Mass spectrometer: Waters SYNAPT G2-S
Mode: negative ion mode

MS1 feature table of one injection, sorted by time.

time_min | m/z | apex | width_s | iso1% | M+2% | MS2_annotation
6.53 | 716.523 | 6.5e3 | 127 | - | - |
6.53 | 770.569 | 3.1e3 | 119 | 42 | - |
6.53 | 818.573 | 1.7e3 | 83 | - | - |
6.53 | 778.564 | 1.5e3 | 61 | 49 | - |
6.53 | 816.558 | 1.1e3 | 57 | 63 | - |
6.53 | 804.481 | 1.0e3 | 122 | - | - |
6.53 | 775.598 | 7.9e2 | 94 | 54 | - |
6.61 | 766.541 | 9.8e4 | 119 | 41 | 17 |
6.61 | 742.541 | 3.2e4 | 144 | 46 | 17 |
6.61 | 790.541 | 2.9e4 | 115 | 43 | 21 | PE 40:6, C45H78NO8P [M-H]-
6.61 | 832.513 | 5.4e3 | 127 | 43 | - |
6.61 | 279.128 | 2.8e3 | 15 | - | - |
6.61 | 781.559 | 1.0e3 | 193 | - | - |
6.61 | 722.515 | 8.8e2 | 71 | 58 | - |
6.67 | 498.291 | 3.9e4 | 17 | 23 | - |
6.72 | 514.286 | 1.3e6 | 15 | 26 | - |
6.81 | 782.498 | 5.1e3 | 144 | 48 | 26 |
6.81 | 749.939 | 1.1e3 | 20 | - | - |
6.81 | 547.290 | 9.0e2 | 20 | - | - |
6.81 | 650.365 | 8.4e2 | 32 | - | - |
6.86 | 337.206 | 1.1e4 | 37 | 19 | - |
6.86 | 309.101 | 8.2e3 | 13 | - | - |
6.95 | 329.234 | 2.7e3 | 24 | - | - |
6.95 | 295.120 | 9.0e2 | 12 | - | - |
7.00 | 496.275 | 3.7e3 | 20 | 25 | - |
7.00 | 531.299 | 1.9e3 | 29 | - | - |
7.00 | 647.345 | 1.9e3 | 29 | - | - |
7.00 | 776.526 | 1.1e3 | 61 | - | - |
7.00 | 323.152 | 8.0e2 | 24 | - | - |
7.08 | 407.281 | 4.2e4 | 15 | - | - |
7.08 | 453.287 | 2.3e4 | 15 | - | - |
7.08 | 475.269 | 1.2e4 | 15 | - | - |
7.08 | 661.360 | 1.3e3 | 29 | - | - |
7.08 | 153.092 | 9.4e2 | 12 | - | - |
7.14 | 267.114 | 1.4e4 | 20 | - | - |
7.14 | 750.545 | 1.5e3 | 136 | - | - |
7.20 | 571.290 | 5.0e3 | 37 | 35 | 6 |
7.20 | 717.528 | 2.3e3 | 123 | 39 | - |
7.20 | 784.510 | 1.6e3 | 90 | - | - |
7.20 | 487.308 | 1.1e3 | 29 | - | - |
7.28 | 498.290 | 4.1e4 | 15 | - | - |
7.28 | 769.557 | 4.4e3 | 139 | - | - |
7.28 | 223.134 | 3.4e3 | 17 | - | - |
7.28 | 405.266 | 1.5e3 | 24 | - | - |
7.28 | 407.188 | 1.3e3 | 44 | - | - |
7.28 | 842.468 | 9.8e2 | 119 | - | - |
7.28 | 325.148 | 7.3e2 | 29 | - | - |
7.34 | 339.201 | 2.3e4 | 44 | 22 | 5 |
7.34 | 451.202 | 1.7e4 | 17 | - | - |
7.34 | 597.306 | 3.9e3 | 41 | 25 | - |
7.34 | 423.170 | 2.3e3 | 22 | - | - |
7.42 | 501.323 | 1.5e4 | 17 | - | - |
7.48 | 267.114 | 1.7e4 | 12 | - | - |
7.48 | 453.217 | 3.4e3 | 20 | - | - |
7.48 | 249.153 | 8.8e2 | 29 | - | - |
7.48 | 788.469 | 8.3e2 | 61 | 75 | - |
7.56 | 319.232 | 2.2e4 | 70 | 20 | 5 |
7.56 | 293.177 | 4.6e3 | 20 | - | - |
7.56 | 351.184 | 3.0e3 | 20 | - | - |
7.56 | 223.134 | 2.0e3 | 12 | - | - |
7.56 | 797.655 | 1.4e3 | 90 | - | - |
7.56 | 829.491 | 1.1e3 | 37 | - | - |
7.56 | 585.302 | 8.3e2 | 37 | - | - |
7.56 | 819.580 | 7.8e2 | 112 | - | - |
7.62 | 631.350 | 5.4e3 | 37 | 56 | - |
7.62 | 471.313 | 4.7e3 | 20 | - | - |
7.62 | 831.597 | 3.2e3 | 49 | - | - |
7.62 | 437.186 | 2.6e3 | 32 | - | - |
7.62 | 780.557 | 1.9e3 | 173 | - | - |
7.62 | 309.174 | 1.8e3 | 46 | - | - |
7.62 | 833.668 | 1.4e3 | 144 | 35 | - |
7.62 | 258.086 | 1.3e3 | 37 | - | - |
7.62 | 373.204 | 1.0e3 | 61 | - | - |
7.62 | 327.164 | 9.2e2 | 49 | - | - |
7.62 | 643.321 | 8.5e2 | 86 | - | - |
7.62 | 595.320 | 8.0e2 | 120 | - | - |
7.68 | 451.202 | 4.3e4 | 16 | 20 | - |
7.68 | 305.216 | 2.1e4 | 49 | 20 | 7 |
7.68 | 291.200 | 1.2e3 | 95 | - | - |
7.68 | 387.219 | 1.1e3 | 46 | - | - |
7.68 | 774.541 | 9.3e2 | 82 | 56 | - |
7.68 | 339.164 | 8.6e2 | 25 | - | - |
7.68 | 533.293 | 8.4e2 | 63 | - | - |
7.68 | 623.346 | 8.3e2 | 124 | - | - |
7.76 | 467.312 | 1.1e3 | 37 | - | - |
7.76 | 315.049 | 8.3e2 | 32 | - | - |
7.82 | 599.321 | 6.6e5 | 25 | 25 | 5 | LPI 18:0, C27H53O12P [M-H]-
7.82 | 667.309 | 2.2e4 | 25 | 28 | 8 |
7.82 | 735.296 | 4.9e3 | 20 | 30 | - |
7.82 | 699.246 | 2.2e3 | 25 | 45 | - |
7.82 | 739.239 | 2.1e3 | 25 | 32 | - |
7.82 | 803.282 | 2.0e3 | 20 | 34 | - |
7.82 | 419.257 | 9.5e2 | 66 | - | - |
7.82 | 750.437 | 9.3e2 | 90 | - | - |
7.82 | 787.460 | 8.7e2 | 75 | 65 | - |
7.82 | 726.402 | 8.6e2 | 49 | - | - |
7.82 | 349.205 | 7.9e2 | 29 | - | - |
7.82 | 655.239 | 7.8e2 | 17 | - | - |
7.82 | 619.321 | 7.5e2 | 115 | 63 | - |
7.90 | 381.232 | 9.5e4 | 22 | 18 | 7 |
